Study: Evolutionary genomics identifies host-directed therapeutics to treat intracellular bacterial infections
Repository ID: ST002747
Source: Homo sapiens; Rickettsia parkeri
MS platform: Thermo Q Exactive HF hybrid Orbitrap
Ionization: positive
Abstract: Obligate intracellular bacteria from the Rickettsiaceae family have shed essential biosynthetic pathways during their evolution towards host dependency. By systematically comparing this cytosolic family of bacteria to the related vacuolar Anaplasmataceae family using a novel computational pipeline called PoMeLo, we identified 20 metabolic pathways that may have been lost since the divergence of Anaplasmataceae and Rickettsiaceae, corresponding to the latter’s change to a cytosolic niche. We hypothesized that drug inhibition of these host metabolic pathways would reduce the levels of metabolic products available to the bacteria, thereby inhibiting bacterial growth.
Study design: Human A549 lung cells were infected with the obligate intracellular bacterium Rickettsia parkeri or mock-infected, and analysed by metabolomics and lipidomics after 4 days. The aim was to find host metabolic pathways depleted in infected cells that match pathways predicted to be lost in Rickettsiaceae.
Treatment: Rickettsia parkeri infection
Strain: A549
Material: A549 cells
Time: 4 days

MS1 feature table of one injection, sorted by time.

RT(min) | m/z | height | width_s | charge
4.47 | 715.5469 | 1.8e6 | 9 | -
4.47 | 1407.0809 | 1.7e6 | 7 | -
4.47 | 662.4768 | 1.5e6 | 6 | -
4.49 | 886.5526 | 6.2e6 | 5 | 1
4.49 | 765.5611 | 1.4e6 | 3 | -
4.50 | 1589.0614 | 6.1e6 | 3 | 1
4.50 | 1431.0894 | 2.1e6 | 3 | -
4.50 | 427.4338 | 1.8e6 | 3 | -
4.50 | 726.5412 | 1.7e6 | 5 | -
4.50 | 1534.0803 | 1.3e6 | 3 | 1
4.50 | 784.5124 | 7.8e6 | 3 | 1
4.50 | 1565.0608 | 2.1e6 | 12 | -
4.50 | 1528.0669 | 2.1e6 | 4 | -
4.50 | 1446.0506 | 1.9e6 | 5 | -
4.51 | 704.1976 | 2.8e6 | 3 | -
4.51 | 730.9002 | 2.8e6 | 3 | -
4.51 | 703.4478 | 2.6e6 | 8 | -
4.51 | 730.1949 | 2.5e6 | 3 | -
4.51 | 705.8663 | 2.4e6 | 7 | -
4.52 | 738.5278 | 3.2e6 | 5 | -
4.52 | 1464.0239 | 3.0e6 | 5 | -
4.52 | 1466.0310 | 2.9e6 | 6 | -
4.52 | 1439.0120 | 2.8e6 | 4 | -
4.53 | 1484.0675 | 7.6e6 | 7 | 1
4.54 | 676.5271 | 7.2e6 | 3 | 1
4.54 | 549.4879 | 6.1e6 | 5 | 1
4.54 | 1393.0753 | 5.6e6 | 2 | 1
4.55 | 762.5132 | 7.0e6 | 8 | 1
4.55 | 816.5748 | 7.3e6 | 5 | 1
4.55 | 788.5919 | 3.7e6 | 8 | -
4.55 | 730.9151 | 2.5e6 | 3 | -
4.55 | 1566.0658 | 2.5e6 | 6 | -
4.56 | 1419.0895 | 9.9e6 | 3 | 1
4.56 | 1465.0269 | 3.6e6 | 6 | -
4.57 | 663.4784 | 3.4e6 | 6 | -
4.57 | 864.5611 | 2.2e6 | 3 | -
4.57 | 365.0107 | 1.4e6 | 5 | -
4.57 | 721.5861 | 3.3e6 | 4 | -
4.57 | 741.5288 | 2.0e6 | 4 | -
4.57 | 812.5333 | 1.6e6 | 8 | -
